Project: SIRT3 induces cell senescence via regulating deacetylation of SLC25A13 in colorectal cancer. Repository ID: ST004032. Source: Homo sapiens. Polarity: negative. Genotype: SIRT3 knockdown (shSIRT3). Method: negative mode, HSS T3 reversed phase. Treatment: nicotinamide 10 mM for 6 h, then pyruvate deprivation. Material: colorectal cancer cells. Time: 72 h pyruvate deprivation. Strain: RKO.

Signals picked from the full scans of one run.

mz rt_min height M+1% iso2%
215.0083 13.75 4.9e5 - -
201.9045 13.75 2.8e5 - -
233.8421 13.75 2.6e5 - -
235.8425 13.75 2.4e5 - -
295.8299 13.75 2.4e5 - -
216.8878 13.75 2.1e5 - -
324.8330 13.75 2.0e5 - -
784.1460 13.75 1.9e5 - -
208.9338 13.75 1.8e5 - -
165.8926 13.76 5.9e5 - -
243.7891 13.76 3.0e5 - -
268.8112 13.76 2.2e5 - -
171.9299 13.76 2.0e5 - -
164.8957 13.76 1.9e5 - -
163.0606 13.76 1.8e5 - -
163.8955 13.78 1.6e6 - -
174.9245 13.78 5.3e5 - -
201.8004 13.78 5.1e5 - -
160.8401 13.78 5.0e5 - -
157.8611 13.78 4.9e5 - -
241.7920 13.78 3.7e5 - -
494.7875 13.78 3.5e5 - -
206.8228 13.78 2.7e5 - -
179.8401 13.78 2.3e5 - -
466.7924 13.78 2.1e5 - -
236.8337 13.78 1.8e5 - -
280.8236 13.80 6.6e5 - -
153.8667 13.80 3.6e5 - -
362.7823 13.80 3.6e5 - -
364.7821 13.80 2.9e5 - -
193.8139 13.80 2.7e5 - -
155.8638 13.80 2.6e5 - -
305.7637 13.80 2.1e5 - -
329.8370 13.80 2.0e5 - -
253.8179 13.80 1.9e5 - -
208.8234 13.80 1.8e5 - -
297.7318 13.81 1.4e6 15 58
136.8897 13.81 1.1e6 - -
246.8851 13.81 6.0e5 - -
433.7041 13.81 3.9e5 - -
135.8928 13.81 3.3e5 - -
403.7849 13.81 2.8e5 - -
220.8477 13.81 2.6e5 - -
282.8207 13.81 2.5e5 - -
407.7791 13.81 2.3e5 - -
263.7709 13.81 1.9e5 - -
135.9691 13.81 1.8e5 - -
132.9215 13.83 2.0e6 - -
257.8552 13.83 2.0e6 - -
199.8493 13.83 1.6e6 - -
234.8184 13.83 1.6e6 - -
113.9243 13.83 1.5e6 - -
256.8450 13.83 1.4e6 24 -
145.9217 13.83 1.3e6 13 -
287.7745 13.83 1.3e6 26 -
387.6992 13.83 1.3e6 - -
314.7827 13.83 1.3e6 - -
295.7348 13.83 1.2e6 - -
100.9240 13.83 8.7e5 - -
333.7795 13.83 7.9e5 23 -
189.8493 13.83 7.9e5 - -
233.8546 13.83 7.6e5 - -
236.8156 13.83 7.5e5 - -
488.6329 13.83 7.3e5 - -
259.8546 13.83 7.2e5 - -
361.7747 13.83 6.7e5 - -
246.8625 13.83 6.6e5 - -
306.7483 13.83 6.2e5 19 32
201.8574 13.83 6.1e5 - -
184.9142 13.83 6.1e5 - -
288.8575 13.83 5.8e5 - -
244.8473 13.83 5.7e5 - -
357.7802 13.83 5.3e5 - -
142.9271 13.83 5.1e5 - -
101.9318 13.83 4.8e5 - -
299.7748 13.83 4.7e5 - -
171.9689 13.83 4.5e5 - -
200.8498 13.83 4.5e5 - -
414.7077 13.83 4.4e5 - -
318.8152 13.83 4.1e5 - -
196.8930 13.83 4.1e5 - -
205.8595 13.83 4.0e5 - -
423.6761 13.83 4.0e5 - -
406.6731 13.83 3.6e5 - -
315.7817 13.83 3.6e5 - -
285.7799 13.83 3.5e5 - -
258.8553 13.83 3.3e5 - -
241.7563 13.83 3.0e5 - -
335.9105 13.83 3.0e5 - -
323.7513 13.83 3.0e5 - -
358.8396 13.83 3.0e5 - -
384.7641 13.83 3.0e5 - -
388.7986 13.83 3.0e5 - -
174.8621 13.83 2.9e5 - -
255.8606 13.83 2.8e5 - -
283.7799 13.83 2.8e5 - -
434.7122 13.83 2.7e5 - -
191.8447 13.83 2.6e5 - -
264.8579 13.83 2.6e5 - -
98.9372 13.83 2.5e5 - -
